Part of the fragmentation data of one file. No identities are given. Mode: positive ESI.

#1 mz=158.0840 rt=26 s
103.0536(13%) / 103.0552(28%) / 103.0569(13%) / 106.0656(14%) / 114.0485(9%) / 114.0502(12%) / 115.0548(56%) / 115.0565(9%) / 115.0582(13%) / 117.0586(10%) / 130.0653(39%) / 130.0671(66%) / 130.0689(17%) / 141.0565(14%) / 142.0662(9%) / 143.0757(9%) / 158.0840(46%) / 158.0860(100%)

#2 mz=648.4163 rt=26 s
101.0581(49%) / 103.0392(36%) / 131.0493(55%) / 133.0888(55%) / 136.0770(39%) / 219.1234(40%) / 233.1421(47%) / 279.1828(33%) / 333.2293(39%) / 351.2032(34%) / 548.0684(37%) / 605.0980(29%) / 612.2090(39%) / 633.4057(45%) / 634.3725(33%) / 648.4077(58%) / 648.4117(100%) / 648.4197(50%)

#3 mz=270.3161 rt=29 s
95.0868(7%) / 99.0836(6%) / 270.3139(44%) / 270.3165(100%) / 270.3191(80%)

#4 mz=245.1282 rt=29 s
95.0884(33%) / 97.0415(32%) / 103.0536(31%) / 103.0552(41%) / 103.0569(67%) / 105.0460(57%) / 112.0290(52%) / 120.0819(30%) / 120.0836(66%) / 120.0854(41%) / 153.0678(42%) / 154.0764(95%) / 174.9196(34%) / 189.1399(31%) / 217.1419(30%) / 228.0191(30%) / 230.0543(43%) / 245.1301(100%)

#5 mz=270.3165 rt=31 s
186.2281(6%) / 251.2442(8%) / 270.3139(23%) / 270.3165(49%) / 270.3191(100%)

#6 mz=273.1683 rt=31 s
131.9754(34%) / 144.0869(28%) / 170.9298(30%) / 172.9460(17%) / 188.9226(23%) / 214.9237(49%) / 215.0674(16%) / 233.9947(25%) / 273.1690(100%) / 273.1716(34%)

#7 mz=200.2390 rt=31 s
200.1245(4%) / 200.2050(12%) / 200.2363(40%) / 200.2385(100%) / 200.2407(80%) / 200.2430(84%)

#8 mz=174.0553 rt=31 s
101.0406(14%) / 101.0438(17%) / 103.0536(14%) / 103.0552(15%) / 104.0571(17%) / 117.0586(52%) / 117.0603(28%) / 117.0637(20%) / 128.0492(30%) / 128.0510(42%) / 129.0454(23%) / 129.0580(19%) / 129.0598(17%) / 131.0711(15%) / 146.0607(82%) / 146.0626(100%) / 146.0645(43%) / 174.0575(56%)

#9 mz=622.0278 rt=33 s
123.9957(4%) / 125.9922(9%) / 426.8466(10%) / 500.6761(10%) / 503.7074(11%) / 534.7543(11%) / 556.7631(7%) / 560.7488(10%) / 564.7449(10%) / 604.7093(9%) / 622.0231(100%) / 622.0270(19%) / 622.0309(52%) / 622.0349(99%)

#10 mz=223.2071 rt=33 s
139.1132(14%) / 223.2031(22%) / 223.2055(50%) / 223.2078(100%) / 223.2102(23%)

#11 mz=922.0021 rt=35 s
763.4645(2%) / 802.5155(2%) / 808.5479(8%) / 819.5673(10%) / 820.4361(8%) / 845.5293(2%) / 846.3934(5%) / 919.0290(4%) / 922.0112(100%)

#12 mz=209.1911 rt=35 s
95.0884(13%) / 97.0664(20%) / 99.0836(23%) / 107.0853(22%) / 109.0682(13%) / 138.0324(19%) / 209.1893(100%) / 209.1916(47%) / 209.1939(43%)

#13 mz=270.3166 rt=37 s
270.3139(45%) / 270.3165(100%) / 270.3191(91%) / 270.3217(40%) / 270.3243(20%)

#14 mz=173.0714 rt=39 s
100.0345(11%) / 101.0406(18%) / 102.0343(13%) / 102.0502(14%) / 103.0552(22%) / 105.0606(12%) / 115.0565(13%) / 117.0569(30%) / 117.0603(13%) / 127.0444(13%) / 128.0492(36%) / 128.0528(100%) / 129.0526(17%) / 129.0598(26%) / 130.0635(26%) / 130.0689(12%) / 146.0645(30%) / 173.0727(92%)

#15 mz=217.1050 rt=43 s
104.0523(24%) / 113.9776(23%) / 116.9321(39%) / 133.9305(29%) / 133.9324(34%) / 133.9653(29%) / 134.9438(3%) / 138.9381(14%) / 138.9530(25%) / 140.9627(16%) / 155.0075(19%) / 155.9751(20%) / 156.9654(9%) / 157.9628(13%) / 163.9127(21%) / 174.9823(27%) / 217.1046(57%) / 217.1069(100%)

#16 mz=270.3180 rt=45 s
111.1209(3%) / 186.2238(3%) / 187.2257(2%) / 270.3139(14%) / 270.3165(37%) / 270.3191(100%) / 270.3217(27%)

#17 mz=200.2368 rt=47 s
102.0918(5%) / 116.1422(5%) / 116.1473(13%) / 200.2363(21%) / 200.2407(100%)

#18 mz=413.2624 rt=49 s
352.2939(29%) / 413.2605(100%)

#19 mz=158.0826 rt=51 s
103.0552(42%) / 103.0569(30%) / 104.0539(20%) / 106.0640(21%) / 106.0656(26%) / 114.0451(24%) / 115.0548(100%) / 115.0565(16%) / 115.0582(45%) / 130.0635(25%) / 130.0671(34%) / 132.0698(21%) / 141.0584(23%) / 141.0603(23%) / 141.0622(17%) / 143.0738(22%) / 143.0757(23%) / 158.0860(78%)

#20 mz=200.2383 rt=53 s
116.1439(14%) / 200.2407(100%)

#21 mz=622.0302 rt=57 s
125.9922(7%) / 186.9685(5%) / 212.9821(6%) / 423.7474(6%) / 450.7477(4%) / 468.7525(8%) / 498.7614(3%) / 540.6502(4%) / 540.7090(5%) / 545.7069(3%) / 546.7040(5%) / 556.7296(7%) / 581.7057(5%) / 581.7096(3%) / 586.7438(5%) / 622.0270(42%) / 622.0309(100%) / 622.0349(50%)

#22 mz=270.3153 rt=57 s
110.1071(16%) / 165.1268(18%) / 171.1427(14%) / 270.3113(23%) / 270.3165(68%) / 270.3191(100%)

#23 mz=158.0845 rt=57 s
103.0552(37%) / 103.0569(66%) / 104.0507(39%) / 113.0398(32%) / 114.0468(43%) / 115.0531(82%) / 115.0548(79%) / 117.0603(54%) / 119.0486(36%) / 130.0653(55%) / 130.0671(63%) / 130.0851(31%) / 140.0524(25%) / 141.0584(50%) / 142.0662(25%) / 158.0820(38%) / 158.0840(100%) / 158.0860(55%)

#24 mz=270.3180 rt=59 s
186.2238(6%) / 231.1774(4%) / 270.3165(67%) / 270.3191(100%) / 270.3217(44%)

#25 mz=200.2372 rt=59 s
116.1422(6%) / 116.1456(5%) / 158.9316(6%) / 200.2385(89%) / 200.2407(100%)

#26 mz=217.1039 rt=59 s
105.0444(26%) / 116.9304(24%) / 118.9227(31%) / 120.9563(28%) / 134.9420(25%) / 134.9438(42%) / 134.9456(17%) / 138.9642(16%) / 138.9660(14%) / 151.9398(26%) / 153.0424(15%) / 156.9614(24%) / 158.9754(14%) / 173.0852(17%) / 174.9530(21%) / 174.9739(32%) / 217.1046(61%) / 217.1069(100%)

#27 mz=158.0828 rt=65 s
95.0514(17%) / 103.0552(52%) / 104.0507(17%) / 113.0398(38%) / 114.0468(15%) / 115.0447(16%) / 115.0582(80%) / 116.0537(20%) / 116.0622(21%) / 116.0656(17%) / 117.0586(17%) / 118.0609(16%) / 128.0510(21%) / 130.0689(60%) / 130.0725(25%) / 131.0729(32%) / 140.0542(31%) / 158.0840(100%)

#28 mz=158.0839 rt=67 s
103.0552(24%) / 103.0585(27%) / 104.0507(14%) / 106.0656(13%) / 114.0434(18%) / 114.0502(28%) / 115.0548(34%) / 116.0520(14%) / 117.0586(12%) / 118.0644(17%) / 126.0525(12%) / 130.0653(40%) / 140.0524(23%) / 140.0636(16%) / 142.0662(24%) / 143.0738(19%) / 143.0776(18%) / 158.0860(100%)

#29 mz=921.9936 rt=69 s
631.7166(9%) / 765.4744(4%) / 765.6318(3%) / 771.7480(9%) / 803.5992(16%) / 810.6882(7%) / 814.5533(8%) / 821.4095(3%) / 821.5908(3%) / 821.6043(17%) / 829.6641(14%) / 841.6234(9%) / 883.5677(7%) / 921.9920(15%) / 922.0016(55%) / 922.0064(100%)

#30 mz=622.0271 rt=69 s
125.9922(4%) / 519.7504(4%) / 522.7631(5%) / 539.6953(5%) / 541.7457(4%) / 543.6895(13%) / 545.7106(4%) / 546.7040(5%) / 549.6788(4%) / 562.7451(5%) / 562.8013(4%) / 564.6999(4%) / 603.6334(5%) / 603.7615(5%) / 622.0231(28%) / 622.0270(73%) / 622.0309(100%) / 622.0349(50%)

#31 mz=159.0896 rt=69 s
103.0585(26%) / 104.0507(12%) / 106.0640(13%) / 114.0485(10%) / 115.0565(100%) / 116.0503(16%) / 116.0639(17%) / 117.0586(13%) / 118.0695(10%) / 126.0472(12%) / 130.0671(93%) / 133.0851(14%) / 142.0662(11%) / 143.0700(12%) / 143.0757(22%) / 157.0763(11%) / 157.0803(15%) / 159.0910(49%)

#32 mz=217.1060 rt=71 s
111.0543(4%) / 134.9438(6%) / 134.9456(14%) / 134.9475(13%) / 138.9660(16%) / 141.9043(2%) / 152.9564(12%) / 156.9634(16%) / 156.9654(11%) / 158.9296(12%) / 176.9717(18%) / 198.9615(6%) / 217.1069(100%) / 217.1093(52%)

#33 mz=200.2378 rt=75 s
116.1456(18%) / 200.2363(15%) / 200.2385(100%) / 200.2407(84%)

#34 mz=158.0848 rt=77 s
103.0552(56%) / 106.0640(23%) / 115.0514(17%) / 115.0548(100%) / 115.0565(38%) / 117.0603(24%) / 118.0609(18%) / 118.0661(24%) / 128.0510(28%) / 130.0671(68%) / 130.0743(22%) / 140.0505(27%) / 142.0662(42%) / 142.0681(31%) / 143.0738(30%) / 158.0840(23%) / 158.0860(78%) / 158.0880(53%)

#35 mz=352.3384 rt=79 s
129.1082(19%) / 227.2228(26%) / 227.2251(39%) / 241.2389(28%) / 245.2340(49%) / 255.2528(24%) / 309.3050(41%) / 310.3008(19%) / 311.3065(45%) / 311.3176(100%) / 311.3260(24%) / 311.3399(41%) / 312.1602(5%) / 313.3144(11%) / 329.3262(20%) / 352.3414(41%)

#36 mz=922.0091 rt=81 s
115.0192(15%) / 711.7180(11%) / 726.5157(13%) / 738.5168(11%) / 756.6812(8%) / 820.4044(10%) / 822.5331(3%) / 823.6303(12%) / 830.5837(8%) / 870.6554(10%) / 902.3287(13%) / 903.6821(10%) / 921.9968(23%) / 922.0016(21%) / 922.0064(100%) / 922.0112(43%) / 922.0160(60%) / 922.0208(51%)

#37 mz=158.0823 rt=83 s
102.0423(32%) / 103.0552(40%) / 105.0735(25%) / 106.0656(17%) / 113.0365(29%) / 114.0468(34%) / 115.0565(100%) / 116.0486(31%) / 116.0656(22%) / 118.0678(18%) / 126.0489(30%) / 128.0492(32%) / 130.0671(55%) / 140.0561(25%) / 141.0584(32%) / 142.0681(18%) / 143.0757(22%) / 143.0833(17%)

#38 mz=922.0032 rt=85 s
154.9997(8%) / 222.1184(2%) / 664.6319(6%) / 715.6103(2%) / 771.6866(4%) / 812.4980(7%) / 824.6238(9%) / 906.5727(7%) / 922.0016(29%) / 922.0160(100%)

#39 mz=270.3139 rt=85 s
270.2568(3%) / 270.3139(57%) / 270.3165(96%) / 270.3191(100%) / 270.3217(58%) / 270.3243(18%) / 270.3269(13%)

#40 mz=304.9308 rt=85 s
105.0687(12%) / 113.0583(28%) / 113.0600(19%) / 113.0617(100%) / 113.0634(75%) / 130.8920(19%) / 134.9401(29%) / 139.9364(21%) / 143.9996(21%) / 172.8898(24%) / 204.8986(11%) / 217.0767(16%) / 228.8885(26%) / 245.8976(26%) / 245.9720(23%) / 246.8650(12%) / 263.8705(21%) / 264.9265(42%)

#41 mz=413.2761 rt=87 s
115.9635(31%) / 132.9740(33%) / 145.0159(28%) / 156.9911(20%) / 186.9491(4%) / 188.0483(25%) / 203.0142(8%) / 270.2178(9%) / 274.2121(4%) / 301.1442(22%) / 352.2939(28%) / 374.2666(15%) / 413.2701(100%) / 413.2733(35%) / 413.2798(19%)

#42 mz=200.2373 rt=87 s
116.1473(10%) / 200.2363(19%) / 200.2385(100%) / 200.2407(82%)

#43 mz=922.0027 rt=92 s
123.0841(4%) / 742.7013(7%) / 764.6920(3%) / 771.5944(7%) / 783.4697(7%) / 790.5984(5%) / 839.6486(5%) / 840.5555(7%) / 861.5541(1%) / 862.7883(8%) / 868.9216(1%) / 921.9968(15%) / 922.0016(43%) / 922.0064(100%) / 922.0112(47%) / 922.0160(65%)

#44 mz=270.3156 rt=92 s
102.1285(10%) / 142.1604(7%) / 270.3139(39%) / 270.3165(100%) / 270.3191(76%)

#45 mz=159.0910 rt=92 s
97.0228(24%) / 103.0552(32%) / 103.0569(33%) / 104.0636(18%) / 113.0415(26%) / 114.0502(25%) / 115.0531(32%) / 115.0548(70%) / 115.0565(100%) / 116.0537(21%) / 118.0609(22%) / 130.0653(74%) / 130.0671(63%) / 130.0689(68%) / 132.0825(20%) / 143.0757(18%) / 159.0930(83%) / 159.0950(44%)

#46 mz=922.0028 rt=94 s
667.7807(4%) / 744.4637(8%) / 787.4734(5%) / 807.8022(5%) / 840.6288(14%) / 862.4170(6%) / 869.6298(6%) / 902.7370(15%) / 922.0064(100%)

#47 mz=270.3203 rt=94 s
95.0884(9%) / 141.1279(6%) / 187.2322(6%) / 270.3165(100%) / 270.3191(46%) / 270.3217(39%)

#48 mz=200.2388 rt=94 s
116.1439(9%) / 116.1456(10%) / 141.0941(1%) / 200.2363(13%) / 200.2385(100%) / 200.2407(54%)

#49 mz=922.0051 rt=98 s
208.8192(5%) / 539.6843(6%) / 734.5327(3%) / 770.5237(4%) / 786.6488(4%) / 822.6284(4%) / 826.4945(4%) / 842.5497(3%) / 842.6047(6%) / 844.5876(1%) / 844.6289(5%) / 846.5405(7%) / 874.7355(3%) / 921.9968(30%) / 922.0016(28%) / 922.0064(34%) / 922.0112(100%) / 922.0160(54%)

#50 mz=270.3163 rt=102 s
186.2216(3%) / 270.3139(46%) / 270.3165(40%) / 270.3191(100%)

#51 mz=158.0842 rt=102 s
103.0569(16%) / 105.0590(19%) / 106.0656(19%) / 113.0398(19%) / 115.0548(16%) / 115.0565(100%) / 115.0582(29%) / 116.0520(29%) / 116.0622(16%) / 130.0653(53%) / 130.0671(23%) / 130.0689(28%) / 143.0738(26%) / 143.0757(40%) / 158.0820(20%) / 158.0840(55%) / 158.0860(88%) / 158.0880(35%)

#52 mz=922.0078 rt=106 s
642.6462(12%) / 727.4574(7%) / 733.6807(7%) / 766.6290(12%) / 770.5851(11%) / 799.6485(11%) / 841.6647(13%) / 861.3407(9%) / 876.7042(8%) / 922.0016(49%) / 922.0064(100%) / 922.0112(86%) / 922.0160(31%) / 922.0208(81%)

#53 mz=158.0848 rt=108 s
101.0422(14%) / 103.0569(20%) / 113.0398(15%) / 114.0451(17%) / 115.0548(60%) / 115.0565(100%) / 115.0582(30%) / 117.0569(14%) / 117.0603(22%) / 130.0653(15%) / 130.0689(23%) / 130.0743(13%) / 132.0807(14%) / 140.0524(16%) / 158.0820(15%) / 158.0840(39%) / 158.0860(22%) / 158.0880(26%)

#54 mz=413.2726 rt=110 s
113.9658(18%) / 172.0037(19%) / 295.1957(14%) / 319.1510(22%) / 371.2096(23%) / 389.2032(7%) / 413.2669(100%) / 413.2701(45%) / 413.2733(61%) / 413.2766(22%)

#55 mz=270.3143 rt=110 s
253.2194(34%) / 270.3139(100%) / 270.3165(89%)

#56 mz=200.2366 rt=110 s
200.2385(42%) / 200.2407(100%) / 200.2430(16%)

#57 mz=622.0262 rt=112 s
125.9922(5%) / 128.0081(7%) / 167.0207(5%) / 188.0071(8%) / 252.0589(5%) / 386.7878(6%) / 426.8140(5%) / 502.7751(5%) / 515.7592(7%) / 533.7279(4%) / 539.8164(6%) / 577.7601(4%) / 581.8201(5%) / 597.6922(6%) / 622.0191(17%) / 622.0270(70%) / 622.0309(100%) / 622.0349(49%)

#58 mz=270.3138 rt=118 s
114.1278(10%) / 143.1135(9%) / 186.2281(10%) / 270.3139(57%) / 270.3165(100%)

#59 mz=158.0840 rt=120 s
103.0569(22%) / 106.0673(36%) / 114.0502(26%) / 115.0548(100%) / 115.0582(78%) / 116.0537(22%) / 118.0678(23%) / 128.0510(18%) / 130.0671(35%) / 130.0707(26%) / 131.0783(22%) / 132.0844(18%) / 140.0524(27%) / 141.0565(26%) / 142.0530(17%) / 142.0643(20%) / 142.0700(19%) / 143.0757(20%)

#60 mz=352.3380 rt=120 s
97.0477(27%) / 98.1092(34%) / 99.0664(36%) / 127.0943(60%) / 143.1305(5%) / 172.1634(22%) / 212.1964(32%) / 231.2158(33%) / 273.2630(11%) / 311.3065(34%) / 311.3148(100%) / 312.3166(36%) / 329.3234(38%) / 330.0206(11%) / 330.3279(38%)

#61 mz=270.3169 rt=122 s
96.0911(6%) / 270.3165(100%) / 270.3191(44%)

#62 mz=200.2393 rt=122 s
116.1439(29%) / 200.2363(36%) / 200.2385(40%) / 200.2407(100%) / 200.2430(67%)

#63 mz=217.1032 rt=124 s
96.0446(25%) / 98.9626(22%) / 116.9338(27%) / 123.1140(33%) / 133.9287(39%) / 135.9259(16%) / 138.9530(28%) / 156.9614(23%) / 156.9654(14%) / 162.9369(15%) / 168.9706(39%) / 175.9766(17%) / 181.9869(46%) / 217.1046(29%) / 217.1069(100%)

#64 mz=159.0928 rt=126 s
103.0569(30%) / 103.0601(18%) / 105.0541(28%) / 114.0468(17%) / 115.0514(16%) / 115.0548(37%) / 115.0565(100%) / 116.0588(18%) / 117.0586(19%) / 130.0671(86%) / 132.0735(22%) / 132.0825(16%) / 132.0844(17%) / 140.0524(26%) / 141.0622(19%) / 143.0681(19%) / 159.0930(76%) / 159.0950(56%)

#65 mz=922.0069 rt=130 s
95.0129(5%) / 641.6130(12%) / 665.5162(9%) / 709.5779(2%) / 767.5131(7%) / 774.4679(7%) / 804.7061(9%) / 826.6172(8%) / 828.6448(2%) / 862.6816(2%) / 886.7036(7%) / 896.5657(9%) / 921.9968(33%) / 922.0016(39%) / 922.0064(100%) / 922.0112(38%) / 922.0160(81%)

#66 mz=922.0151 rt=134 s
708.5386(11%) / 727.4744(13%) / 743.7094(10%) / 746.6644(13%) / 751.5908(13%) / 783.4918(3%) / 786.6266(13%) / 795.5560(11%) / 800.6274(16%) / 802.5155(9%) / 861.7164(3%) / 922.0064(59%) / 922.0112(45%) / 922.0160(100%) / 922.0208(100%)

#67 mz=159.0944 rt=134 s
103.0569(27%) / 106.0656(9%) / 114.0350(9%) / 114.0468(12%) / 114.0536(18%) / 115.0430(15%) / 115.0565(100%) / 116.0622(45%) / 126.0489(13%) / 129.0562(10%) / 130.0671(21%) / 132.0535(17%) / 140.0524(16%) / 142.0587(10%) / 159.0930(44%)

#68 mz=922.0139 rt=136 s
732.5211(5%) / 803.4648(10%) / 818.4638(9%) / 823.6757(11%) / 824.4105(11%) / 824.5648(2%) / 826.6126(11%) / 840.5555(12%) / 842.7240(11%) / 846.5773(7%) / 885.6216(7%) / 922.0016(52%) / 922.0064(43%) / 922.0112(83%) / 922.0160(46%) / 922.0208(100%) / 922.0256(15%)

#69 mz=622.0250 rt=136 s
192.9733(5%) / 226.9775(8%) / 228.9148(6%) / 483.7674(4%) / 499.8102(3%) / 524.6942(4%) / 524.7015(3%) / 540.7237(6%) / 547.7872(6%) / 550.7760(3%) / 558.7187(5%) / 565.6804(5%) / 578.7747(5%) / 579.7294(3%) / 583.7390(3%) / 622.0231(43%) / 622.0270(46%) / 622.0309(100%)

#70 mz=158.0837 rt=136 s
103.0569(25%) / 103.0873(14%) / 106.0689(12%) / 114.0485(10%) / 115.0565(100%) / 116.0520(16%) / 116.0656(16%) / 117.0586(9%) / 130.0671(52%) / 140.0542(10%) / 142.0681(44%) / 143.0625(12%) / 143.0776(23%) / 158.0860(75%)

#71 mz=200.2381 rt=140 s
116.1456(12%) / 116.1473(8%) / 117.1492(8%) / 200.2363(46%) / 200.2407(100%)

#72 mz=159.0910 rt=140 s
102.0486(20%) / 103.0536(17%) / 103.0552(15%) / 105.0719(15%) / 114.0434(16%) / 115.0548(100%) / 115.0565(52%) / 115.0582(32%) / 116.0588(14%) / 116.0639(31%) / 130.0653(20%) / 130.0689(34%) / 132.0844(14%) / 142.0681(23%) / 143.0738(36%) / 159.0910(15%) / 159.0930(92%) / 159.0950(65%)

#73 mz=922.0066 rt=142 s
765.5706(6%) / 796.7108(8%) / 803.5723(2%) / 806.6124(8%) / 815.6091(4%) / 820.3184(2%) / 840.5510(9%) / 861.5402(7%) / 882.5112(5%) / 921.9968(30%) / 922.0064(61%) / 922.0160(100%)

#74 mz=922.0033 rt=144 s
693.0604(9%) / 789.9854(9%) / 795.5739(19%) / 802.6633(10%) / 818.7350(18%) / 830.7022(16%) / 851.6794(18%) / 860.6637(10%) / 862.3381(17%) / 867.4968(22%) / 867.7528(9%) / 887.5038(11%) / 902.7085(12%) / 921.9968(15%) / 922.0016(60%) / 922.0064(100%) / 922.0112(35%) / 922.0160(91%)

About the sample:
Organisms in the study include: Penicillium atramentosum, Vibrio cholerae O1 biovar El Tor
Acquired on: timsTOF fleX
Preparation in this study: LC-TIMS-MS/MS and MALDI-TIMS-qTOF imaging on a timsTOF fleX; samples at 1 mg/mL in methanol.
Method: timsTOF fleX
Project: TIMSCONVERT Raw Data LC-TIMS-MS/MS MALDI-TIMS-qTOF-DD MAALDI-TIMS-qTOF-IMS
MassIVE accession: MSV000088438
